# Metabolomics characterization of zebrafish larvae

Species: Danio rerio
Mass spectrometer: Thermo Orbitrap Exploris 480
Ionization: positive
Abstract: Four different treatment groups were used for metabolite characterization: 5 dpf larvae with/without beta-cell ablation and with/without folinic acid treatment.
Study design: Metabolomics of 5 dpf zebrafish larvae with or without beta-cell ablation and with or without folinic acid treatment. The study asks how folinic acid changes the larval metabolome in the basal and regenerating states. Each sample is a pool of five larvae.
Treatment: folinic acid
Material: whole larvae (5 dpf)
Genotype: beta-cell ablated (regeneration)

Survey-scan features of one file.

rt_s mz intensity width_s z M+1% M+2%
173 457.364 6.2e5 3 1 33 -
173 762.529 6.0e5 18 - - -
173 184.073 5.8e5 3 - - -
173 370.295 5.7e5 3 - - -
173 371.327 5.5e5 3 - - -
173 413.337 5.5e5 3 1 33 -
173 358.295 5.4e5 3 - - -
173 580.361 5.2e5 4 1 44 -
173 621.303 5.2e5 3 - - -
173 603.293 5.1e5 3 1 28 -
173 489.096 5.1e5 3 1 37 -
173 483.379 4.9e5 3 - - -
173 546.354 4.9e5 3 1 28 -
173 556.339 4.5e5 3 1 38 -
173 308.070 4.3e5 3 - - -
173 385.274 4.3e5 3 - - -
173 356.280 4.2e5 3 - - -
173 508.222 4.0e5 3 - - -
173 392.280 4.0e5 3 - - -
173 508.340 3.9e5 3 1 31 -
173 489.369 3.9e5 3 1 29 -
173 636.358 3.8e5 3 - - -
173 256.090 3.8e5 5 - - -
173 437.338 3.7e5 3 - - -
173 528.272 3.7e5 3 1 27 -
173 422.327 3.6e5 3 - - -
173 335.189 3.5e5 3 - - -
173 524.299 3.5e5 3 - - -
173 584.334 3.5e5 3 - - -
173 386.327 3.4e5 3 - - -
173 492.308 3.3e5 3 - - -
173 481.365 3.3e5 3 1 30 -
173 503.348 3.3e5 3 - - -
173 361.274 3.2e5 3 - - -
173 680.386 3.1e5 3 - - -
173 502.292 3.0e5 2 - - -
173 583.323 3.0e5 3 - - -
173 142.087 2.9e5 3 - - -
173 445.106 2.9e5 4 - - -
173 601.334 2.9e5 3 - - -
173 478.293 2.7e5 3 - - -
173 420.311 2.7e5 3 - - -
173 179.078 2.7e5 5 - - -
173 630.422 2.6e5 4 - - -
173 596.371 2.6e5 3 - - -
173 592.333 2.6e5 3 - - -
173 500.340 2.5e5 3 - - -
173 268.118 2.5e5 4 - - -
173 627.293 2.4e5 3 - - -
173 594.376 2.4e5 4 - - -
173 435.322 2.4e5 3 - - -
173 645.304 2.3e5 4 - - -
173 240.232 2.2e5 3 - - -
173 273.181 2.2e5 3 - - -
173 666.434 2.2e5 5 - - -
173 638.331 2.2e5 3 - - -
173 344.280 2.2e5 3 - - -
173 548.305 2.2e5 3 - - -
173 366.264 2.2e5 3 - - -
173 721.587 2.1e5 3 - - -
173 504.281 2.0e5 3 - - -
173 397.311 2.0e5 5 - - -
173 510.356 2.0e5 3 - - -
173 606.377 2.0e5 3 - - -
173 480.308 2.0e5 3 - - -
173 412.342 2.0e5 3 - - -
173 462.322 1.9e5 4 - - -
173 636.389 1.9e5 3 - - -
173 418.296 1.8e5 2 - - -
173 477.248 1.8e5 5 - - -
173 676.419 1.7e5 3 - - -
173 662.331 1.7e5 3 - - -
173 573.303 1.7e5 3 - - -
173 313.274 1.7e5 3 - - -
173 413.269 1.7e5 3 - - -
173 429.369 1.7e5 3 - - -
173 310.131 1.7e5 6 - - -
173 465.369 1.6e5 3 - - -
173 480.277 1.5e5 3 - - -
173 653.548 1.4e5 23 - - -
173 399.358 1.4e5 3 - - -
173 350.171 1.3e5 3 - - -
173 379.054 1.2e5 3 - - -
173 159.124 1.1e5 4 - - -
173 341.305 1.0e5 3 - - -
173 142.337 9.1e4 3 - - -
173 339.288 7.1e4 12 - - -
173 454.293 3.6e5 4 - - -
173 393.285 2.4e5 4 - - -
173 588.366 1.4e5 4 - - -
173 230.140 1.3e5 7 - - -
173 436.306 1.1e5 3 - - -
173 304.158 7.4e4 7 - - -
174 269.086 4.0e5 6 - - -
174 376.260 2.0e5 5 - - -
174 304.300 2.0e5 3 - - -
174 320.106 1.2e5 6 - - -
175 393.152 1.7e5 5 - - -
175 346.132 8.5e4 5 - - -
175 165.051 3.4e5 13 - - -
175 763.532 2.4e5 19 - - -
175 850.560 2.3e5 20 1 54 -
175 789.551 1.0e5 26 - - -
175 277.158 9.3e4 3 - - -
175 346.311 8.2e4 3 - - -
175 423.275 7.6e4 5 - - -
175 382.259 7.3e4 4 - - -
176 432.134 2.6e5 4 1 23 -
176 443.273 1.5e5 6 2 45 -
176 191.091 1.4e5 16 - - -
176 89.107 1.4e5 23 - - -
176 226.129 9.9e4 17 - - -
176 140.002 9.8e4 11 - - -
176 364.142 8.6e4 8 - - -
176 487.299 8.1e4 3 - - -
176 445.288 7.5e4 5 - - -
176 350.121 7.1e4 16 - - -
176 318.309 6.8e4 8 - - -
177 345.221 6.2e5 5 1 18 -
177 608.386 2.3e5 8 1 29 -
177 330.337 1.8e5 5 - - -
177 421.260 1.6e5 7 2 49 -
177 652.412 1.5e5 7 1 35 -
177 181.029 1.3e5 12 - - -
177 245.186 1.2e5 3 - - -
177 377.234 1.2e5 6 2 38 -
177 696.438 1.1e5 6 - - -
177 238.094 9.3e4 14 - - -
177 780.459 9.0e4 6 - - -
177 379.249 8.1e4 5 - - -
177 244.191 7.3e4 6 - - -
177 280.104 7.1e5 18 - - -
177 564.359 2.7e5 8 1 30 -
177 692.407 1.9e5 8 1 36 -
177 399.247 1.8e5 7 2 39 -
177 302.086 1.4e5 17 - - -
177 550.341 7.1e4 28 - - -
178 736.432 1.4e5 7 1 39 -
179 316.212 4.0e5 4 1 18 -
179 202.144 7.9e4 15 - - -
179 476.307 3.5e5 19 1 25 -
179 246.206 3.4e5 53 - - -
179 604.355 2.4e5 12 1 30 -
179 648.380 2.4e5 10 1 34 -
179 197.092 1.6e5 13 - - -
179 97.040 1.5e5 27 - - -
179 184.133 9.1e4 17 - - -
179 604.539 8.2e4 18 - - -
180 791.524 8.4e4 14 - - -
181 746.533 4.9e5 20 1 45 12
181 432.280 4.7e5 25 1 19 -
181 124.087 3.0e5 3 - - -
181 85.076 2.3e5 3 - - -
181 854.576 1.9e5 23 - - -
181 816.538 1.8e5 14 1 62 -
181 263.142 1.6e5 4 - - -
181 552.294 8.0e4 10 - - -
181 692.523 7.6e4 20 - - -
182 788.548 2.4e5 25 - - -
182 560.328 2.1e5 16 1 31 -
182 276.146 1.0e5 21 - - -
182 116.071 8.5e4 36 - - -
182 334.059 7.1e4 17 - - -
184 880.591 3.0e5 19 1 46 -
184 603.535 2.1e5 19 - - -
184 388.254 5.9e5 40 1 17 -
184 274.274 3.7e5 8 1 20 -
184 790.521 1.5e5 15 - - -
184 704.487 1.3e5 20 - - -
184 863.565 1.2e5 23 - - -
184 568.479 1.0e5 17 - - -
184 296.215 8.3e4 6 - - -
185 371.228 7.1e4 25 - - -
186 387.112 1.1e5 13 - - -
187 678.471 1.9e5 23 1 41 -
187 345.232 1.1e5 36 - - -
187 112.051 8.1e4 44 - - -
188 436.400 5.1e5 17 1 27 -
188 480.426 2.6e5 16 1 28 -
188 748.476 1.3e5 15 1 40 -
188 620.429 8.9e4 17 1 41 -
188 223.064 8.8e4 14 - - -
188 355.070 8.8e4 14 - - -
188 125.071 7.4e4 46 - - -
188 656.226 7.2e4 12 1 49 -
188 371.101 1.8e5 16 1 27 -
188 870.564 1.5e5 18 - - -
188 524.452 1.4e5 17 1 33 -
189 344.228 6.8e5 38 - - -
189 419.373 2.5e5 16 1 26 -
190 420.405 2.4e5 16 - - -
190 472.275 1.1e5 41 - - -
190 871.568 9.2e4 16 - - -
190 247.094 7.1e4 40 - - -
191 190.065 3.2e5 27 - - -
191 240.152 2.8e5 29 1 15 -
191 732.481 1.9e5 15 1 43 -
191 346.234 9.6e4 11 - - -
191 299.101 8.2e4 42 - - -
191 428.249 7.2e4 38 - - -
192 283.175 4.6e5 32 - - -
192 469.400 1.7e5 23 - - -
192 277.105 7.3e4 21 - - -
193 397.329 1.9e5 16 - - -
193 406.389 1.2e5 47 1 24 -
193 776.545 8.1e4 19 - - -
193 421.408 7.3e4 14 - - -
193 445.120 6.9e4 12 - - -
193 327.201 1.7e5 37 - - -
193 680.482 7.9e4 29 1 44 -
193 862.632 7.6e4 40 - - -
193 888.648 7.2e4 44 - - -
194 284.207 1.9e5 29 - - -
194 270.191 9.7e4 25 - - -
194 394.380 6.8e4 16 - - -
195 446.375 9.4e4 15 1 32 -
195 261.131 2.1e5 31 - - -
197 240.181 5.0e5 25 - - -
197 872.580 2.0e5 14 1 59 -
197 444.388 1.3e5 20 - - -
197 840.570 2.0e5 42 1 45 -
197 87.625 1.3e5 3 - - -
197 89.071 8.8e4 18 - - -
197 622.444 8.7e4 11 - - -
197 197.127 8.2e4 25 - - -
198 217.105 6.8e5 26 1 9 -
198 454.389 3.1e5 14 1 34 -
199 443.385 5.1e5 21 - - -
199 202.073 8.5e4 5 - - -
199 445.799 7.9e4 10 - - -
200 864.575 5.6e5 23 1 61 22
200 414.358 2.2e5 21 - - -
200 458.807 1.7e5 4 2 64 -
200 794.594 1.6e5 23 1 49 -
200 746.570 1.6e5 42 - - -
200 791.627 1.1e5 55 - - -
200 810.598 7.4e4 27 1 55 -
200 638.440 6.7e4 12 - - -
200 246.243 6.6e4 14 - - -
201 124.087 4.0e5 3 - - -
201 101.071 1.8e5 3 - - -
201 177.112 1.2e5 25 - - -
201 778.570 7.6e4 32 - - -
201 513.427 7.3e4 9 - - -
201 898.596 5.0e5 14 1 60 -
201 830.558 1.2e5 16 1 50 -
201 762.491 9.2e4 13 1 52 -
202 471.416 2.9e5 10 1 28 -
202 664.456 1.6e5 16 1 46 -
202 233.079 1.1e5 21 - - -
202 582.494 1.1e5 18 1 31 -
202 305.157 1.1e5 27 - - -
202 364.100 9.9e4 27 - - -
202 129.066 8.2e4 21 - - -
202 87.736 7.0e4 40 - - -
204 538.468 1.5e5 18 - - -
204 856.546 1.2e5 16 1 59 -
204 196.154 1.1e5 16 - - -
204 313.075 7.6e4 49 - - -
204 495.445 7.0e4 20 - - -
205 776.507 2.2e5 12 1 44 -
205 226.165 1.9e5 24 - - -
205 606.554 9.6e4 14 - - -
205 442.389 9.3e4 12 - - -
205 182.139 7.8e4 10 - - -
206 227.175 2.9e5 30 - - -
206 746.498 1.0e5 14 - - -
206 203.139 8.5e4 17 - - -
206 213.153 7.7e4 24 - - -
206 494.442 2.3e5 20 - - -
207 433.389 4.8e5 19 1 28 6
207 451.419 3.2e5 19 1 18 -
207 882.608 1.3e5 22 - - -
207 455.371 1.2e5 9 - - -
208 89.060 2.3e5 24 - - -
208 621.311 2.3e5 17 - - -
208 605.551 2.0e5 20 - - -
208 800.522 1.6e5 14 1 61 -
208 216.087 3.8e5 21 - - -
208 596.371 1.1e5 13 - - -
209 108.056 5.6e5 40 - - -
209 883.611 6.9e4 19 - - -
209 121.076 6.8e4 24 - - -
209 372.311 6.7e4 14 - - -
210 173.078 3.8e5 16 - - -
210 638.337 3.2e5 16 1 33 -
210 457.408 1.7e5 12 - - -
210 318.181 1.0e5 29 - - -
210 706.505 7.0e4 37 1 56 -
211 244.081 2.0e5 15 - - -
211 666.369 1.1e5 15 1 36 -
211 792.566 1.0e5 25 - - -
211 552.395 9.1e4 4 - - -
211 622.314 7.9e4 17 - - -
212 598.387 1.3e5 12 1 38 -
212 456.405 6.9e5 12 - - -
212 148.039 2.5e5 40 - - -
212 449.802 2.3e5 10 2 66 -
212 572.371 2.2e5 15 1 30 -
212 133.086 1.3e5 21 - - -
212 267.157 1.2e5 10 - - -
212 817.651 1.2e5 40 - - -
212 747.573 8.4e4 34 - - -
212 99.055 7.8e4 9 - - -
212 74.060 7.2e4 14 - - -
213 480.345 6.4e5 10 1 27 -
213 590.322 2.3e5 15 1 37 -
213 464.386 1.6e5 12 - - -
213 346.331 1.2e5 37 - - -
213 185.038 1.1e5 15 - - -
213 146.064 9.0e4 49 - - -
213 389.363 8.1e4 15 - - -
214 183.149 1.6e5 27 - - -
214 482.420 7.1e4 12 - - -
214 194.057 1.5e5 22 - - -
215 545.343 1.7e5 20 - - -
215 568.398 1.0e5 17 - - -
215 675.676 7.5e4 9 1 55 -
216 785.495 1.0e5 12 - - -
217 224.092 6.1e5 24 - - -
217 118.086 6.1e5 88 1 6 -
217 544.339 5.5e5 18 - - -
217 188.103 1.5e5 24 - - -
217 590.382 1.4e5 10 - - -
217 434.807 1.3e5 9 2 49 -
217 79.021 1.1e5 17 - - -
217 421.799 9.5e4 14 - - -
217 252.109 8.6e4 47 - - -
217 850.596 7.9e4 13 1 64 -
217 91.838 7.0e4 16 - - -
218 548.371 6.0e5 12 - - -
218 184.073 2.1e5 16 - - -
218 547.358 1.1e5 18 - - -
218 464.314 1.1e5 10 - - -
218 208.097 8.7e4 62 - - -
218 838.535 7.1e4 9 - - -
218 343.296 7.1e4 12 - - -
221 549.375 1.8e5 10 - - -
221 536.371 3.4e5 10 1 32 -
221 466.330 3.4e5 10 1 31 -
221 784.491 2.3e5 16 - - -
221 408.791 1.7e5 8 - - -
221 452.314 1.6e5 9 1 19 -
221 528.308 1.5e5 20 1 37 -
221 798.564 1.4e5 16 - - -
221 824.579 1.3e5 22 - - -
221 222.112 9.9e4 12 - - -
221 534.356 9.8e4 7 - - -
221 556.340 7.4e4 14 - - -
223 94.729 1.1e5 13 - - -
225 552.483 7.9e4 26 - - -
225 546.355 2.7e5 20 - - -
225 721.055 9.6e4 14 - - -
225 285.047 8.0e4 13 - - -
225 799.568 7.6e4 16 - - -
225 492.418 7.2e4 13 - - -
226 340.047 1.4e5 13 - - -
226 756.518 1.3e5 11 1 44 -
226 336.053 8.4e4 15 - - -
227 707.076 1.8e5 12 - - -
227 509.460 9.3e4 24 - - -
227 518.322 7.0e5 12 1 27 -
227 717.061 6.9e5 14 1 9 42
227 802.538 5.5e5 31 1 55 -
227 94.729 2.7e5 4 - - -
227 574.317 1.5e5 8 1 28 -
227 177.043 1.3e5 13 - - -
227 478.328 1.2e5 9 - - -
227 399.786 9.2e4 20 - - -
227 87.625 9.2e4 21 - - -
227 776.522 8.2e4 27 - - -
227 287.044 8.0e4 10 - - -
227 872.077 7.6e4 10 - - -
227 876.550 7.5e4 33 - - -
228 508.376 2.3e5 8 1 30 -
228 484.436 1.7e5 15 - - -
228 740.522 1.6e5 12 1 48 -
228 506.325 1.5e5 12 - - -
228 712.067 1.4e5 14 - - -
228 179.041 1.1e5 15 - - -
228 181.038 7.5e4 9 - - -
228 554.409 7.0e4 9 - - -
229 548.335 1.0e5 11 1 30 -
230 553.406 3.1e5 10 - - -
230 494.359 1.8e5 12 - - -
230 338.050 1.6e5 14 - - -
230 788.667 9.3e4 20 - - -
230 708.497 8.0e4 9 - - -
231 94.841 1.6e5 8 - - -
233 508.457 2.5e5 26 - - -
233 500.277 2.3e5 14 1 27 -
233 216.123 1.7e5 16 - - -
233 340.259 1.7e5 20 - - -
233 182.081 1.4e5 16 - - -
233 212.092 1.2e5 6 - - -
233 121.040 1.2e5 12 - - -
233 435.815 1.2e5 5 2 49 -
233 566.418 8.3e4 7 - - -
233 492.309 8.0e4 13 - - -
233 421.259 7.8e4 13 - - -
